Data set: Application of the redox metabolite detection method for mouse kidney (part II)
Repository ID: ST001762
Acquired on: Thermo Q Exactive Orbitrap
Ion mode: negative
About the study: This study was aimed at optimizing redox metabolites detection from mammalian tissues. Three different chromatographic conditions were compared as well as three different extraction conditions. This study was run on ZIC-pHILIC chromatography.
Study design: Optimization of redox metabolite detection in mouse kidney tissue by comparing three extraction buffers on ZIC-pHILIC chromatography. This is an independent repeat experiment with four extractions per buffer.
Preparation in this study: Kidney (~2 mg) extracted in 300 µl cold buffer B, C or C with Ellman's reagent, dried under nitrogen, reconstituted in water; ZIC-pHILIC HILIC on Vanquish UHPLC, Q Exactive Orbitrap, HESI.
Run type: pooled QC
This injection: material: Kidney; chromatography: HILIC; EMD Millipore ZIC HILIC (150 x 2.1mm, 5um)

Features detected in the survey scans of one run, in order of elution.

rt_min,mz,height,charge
10.04,117.015,1.8e5,-
10.04,191.027,1.5e5,-
10.04,236.078,1.3e5,-
10.04,495.101,1.3e5,2
10.04,219.015,1.1e5,-
10.04,308.956,9.0e4,-
10.04,403.027,8.7e4,-
10.04,447.959,8.5e4,-
10.04,260.024,8.5e4,-
10.06,448.005,1.9e5,-
10.06,480.184,8.3e4,-
10.07,516.059,1.6e5,-
10.07,265.148,1.1e5,-
10.07,447.991,9.9e4,-
10.07,110.025,8.5e4,-
10.09,280.023,2.3e5,-
10.09,365.054,2.1e5,-
10.11,426.057,6.1e5,-
10.11,303.035,5.7e5,2
10.11,247.049,4.9e5,-
10.11,394.965,4.0e5,-
10.11,148.531,3.5e5,-
10.11,337.056,3.4e5,1
10.11,245.971,3.3e5,-
10.11,230.022,1.9e5,-
10.11,341.109,1.2e5,-
10.11,261.038,1.1e5,-
10.11,144.030,1.1e5,-
10.11,205.160,9.7e4,-
10.11,320.110,8.4e4,-
10.11,111.020,8.0e4,-
10.13,313.044,9.7e5,1
10.13,533.066,4.0e5,1
10.13,268.086,2.1e5,-
10.13,345.011,1.6e5,-
10.15,164.057,9.4e5,-
10.15,353.076,4.5e5,1
10.15,185.057,4.3e5,-
10.15,191.029,2.9e5,-
10.15,296.038,2.9e5,-
10.15,443.014,2.7e5,-
10.15,213.002,2.6e5,-
10.15,210.029,2.4e5,-
10.15,628.059,2.2e5,1
10.15,129.024,1.6e5,-
10.15,504.009,1.4e5,-
10.15,218.103,1.3e5,-
10.15,105.936,1.2e5,-
10.15,100.012,1.1e5,-
10.15,640.033,9.9e4,-
10.15,296.087,8.9e4,-
10.15,103.040,8.9e4,-
10.17,428.027,8.1e5,1
10.17,425.004,4.1e5,-
10.17,466.132,1.4e5,1
10.17,380.033,8.8e4,-
10.18,390.037,7.8e5,-
10.18,83.014,5.1e5,-
10.18,130.999,3.0e5,-
10.18,147.024,2.1e5,-
10.18,411.048,2.1e5,-
10.18,679.131,1.9e5,1
10.18,368.009,1.5e5,-
10.18,281.028,1.4e5,-
10.18,441.051,1.3e5,1
10.18,143.071,1.1e5,-
10.18,227.997,1.1e5,-
10.18,136.992,9.1e4,-
10.18,490.097,9.0e4,-
10.18,697.142,8.9e4,-
10.18,98.025,8.7e4,-
10.18,493.027,8.0e4,-
10.18,107.934,8.0e4,-
10.18,256.094,7.9e4,-
10.20,293.013,8.8e4,-
10.22,379.029,9.2e5,-
10.22,95.980,4.0e5,-
10.22,271.105,2.9e5,1
10.22,343.029,1.9e5,-
10.22,112.012,1.7e5,-
10.22,424.043,1.4e5,-
10.22,166.044,1.3e5,-
10.22,142.999,1.3e5,-
10.22,217.016,1.3e5,-
10.22,102.028,1.0e5,-
10.22,185.155,9.4e4,-
10.22,225.049,8.1e4,-
10.24,363.023,8.8e4,-
10.25,152.981,7.8e5,-
10.25,407.028,5.5e5,1
10.25,210.034,5.4e5,1
10.25,425.038,3.6e5,1
10.25,258.038,3.1e5,-
10.25,405.029,2.9e5,-
10.25,351.098,2.6e5,1
10.25,613.143,2.5e5,1
10.25,377.013,2.3e5,-
10.25,171.041,2.2e5,-
10.25,147.036,1.8e5,-
10.25,361.039,1.5e5,1
